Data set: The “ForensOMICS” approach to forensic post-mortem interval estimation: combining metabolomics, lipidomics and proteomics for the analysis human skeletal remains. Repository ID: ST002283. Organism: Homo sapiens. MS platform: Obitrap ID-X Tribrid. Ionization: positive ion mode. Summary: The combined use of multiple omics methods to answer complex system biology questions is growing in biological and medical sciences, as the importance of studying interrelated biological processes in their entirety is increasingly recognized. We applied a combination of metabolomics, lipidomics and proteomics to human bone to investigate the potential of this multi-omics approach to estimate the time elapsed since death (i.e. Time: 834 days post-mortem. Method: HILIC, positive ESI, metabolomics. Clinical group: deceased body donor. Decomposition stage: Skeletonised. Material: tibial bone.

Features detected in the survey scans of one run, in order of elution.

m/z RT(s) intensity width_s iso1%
507.2619 233 7.0e4 3 -
301.1497 233 6.9e4 2 -
252.1333 233 6.9e4 5 -
323.1316 233 6.1e4 4 -
371.2116 233 6.0e4 9 -
365.1795 233 5.9e4 4 -
287.1704 233 5.7e4 8 -
537.5340 233 5.6e4 26 -
289.1859 233 5.1e4 3 -
112.0388 233 5.0e4 3 -
352.1968 233 4.8e4 5 -
174.0867 234 1.5e5 6 -
321.1537 234 5.4e4 7 -
138.1020 234 1.0e5 9 -
312.1406 234 9.9e4 6 -
125.1069 234 8.1e4 11 -
284.1230 234 6.2e4 5 -
651.1193 234 6.0e4 25 -
572.9318 234 4.9e4 26 -
248.0996 235 7.5e4 4 -
444.2441 235 5.8e4 6 -
177.0764 235 5.0e4 5 -
209.0913 236 2.4e5 5 -
182.0917 236 1.2e5 6 -
949.7198 236 1.2e5 16 -
729.5895 236 8.0e4 10 -
612.7590 236 6.2e4 7 -
200.1023 236 2.7e5 6 -
327.1652 236 2.6e5 6 16
183.0757 236 2.5e5 5 -
421.1686 236 2.3e5 6 19
172.1074 236 2.1e5 10 -
399.1866 236 2.0e5 5 -
366.1745 236 1.8e5 6 15
616.9579 236 1.4e5 2 -
155.0809 236 1.3e5 6 -
753.4690 236 1.3e5 9 -
173.4608 236 1.3e5 2 -
344.1921 236 1.1e5 6 -
123.0912 236 1.0e5 5 -
880.1115 236 1.0e5 14 -
146.1170 236 9.9e4 5 -
259.1392 236 8.5e4 14 -
298.1387 236 8.3e4 7 -
157.0966 236 7.7e4 7 -
245.1599 236 7.3e4 5 -
423.2742 236 7.0e4 35 58
578.7454 236 5.7e4 6 -
300.1908 236 5.5e4 7 -
356.1920 236 5.4e4 6 -
418.2055 236 5.4e4 5 -
140.0701 236 5.3e4 9 -
245.0945 236 5.1e4 3 -
378.1764 237 1.0e5 6 -
685.5633 237 5.6e4 20 -
539.7166 237 5.6e4 29 -
396.2234 237 1.0e5 5 -
305.1562 237 8.2e4 11 -
349.1826 237 7.3e4 12 -
841.5215 237 5.3e4 13 -
144.0802 237 5.2e4 4 -
844.5839 237 4.9e4 21 -
228.1335 238 2.2e5 5 -
121.0392 238 7.5e4 5 -
185.1390 238 2.8e5 6 -
365.1427 238 6.0e4 6 -
210.1230 238 5.2e4 8 -
102.1050 239 9.1e4 5 -
250.1155 239 7.5e4 6 -
210.0843 239 6.6e4 3 -
211.1069 239 4.9e4 10 -
494.3180 240 6.2e4 13 -
683.4980 240 5.7e4 3 -
131.0810 240 1.1e5 10 -
764.5463 240 6.5e4 7 -
226.0678 241 1.4e5 6 -
103.0992 241 1.4e5 5 -
108.0803 241 1.0e5 8 -
280.0894 242 1.5e5 5 -
120.0803 242 2.0e5 6 -
258.1075 242 1.3e5 5 -
880.6127 242 6.4e4 27 -
611.3860 242 5.0e4 9 -
101.0593 243 2.9e5 2 -
128.0813 243 9.7e4 2 -
382.2080 243 5.4e4 9 -
203.1383 244 2.4e5 9 -
141.1130 245 2.4e5 5 -
554.3921 245 6.6e4 10 -
173.4591 245 1.8e5 2 -
158.0243 245 1.2e5 4 -
627.1004 245 5.0e4 6 -
118.0858 246 3.5e5 5 -
144.1126 246 2.1e5 5 -
160.6797 246 1.4e5 3 -
731.4567 246 1.3e5 6 -
159.5384 246 1.2e5 3 -
583.4090 246 1.0e5 3 -
143.0810 246 1.0e5 4 -
775.4826 246 9.2e4 6 -
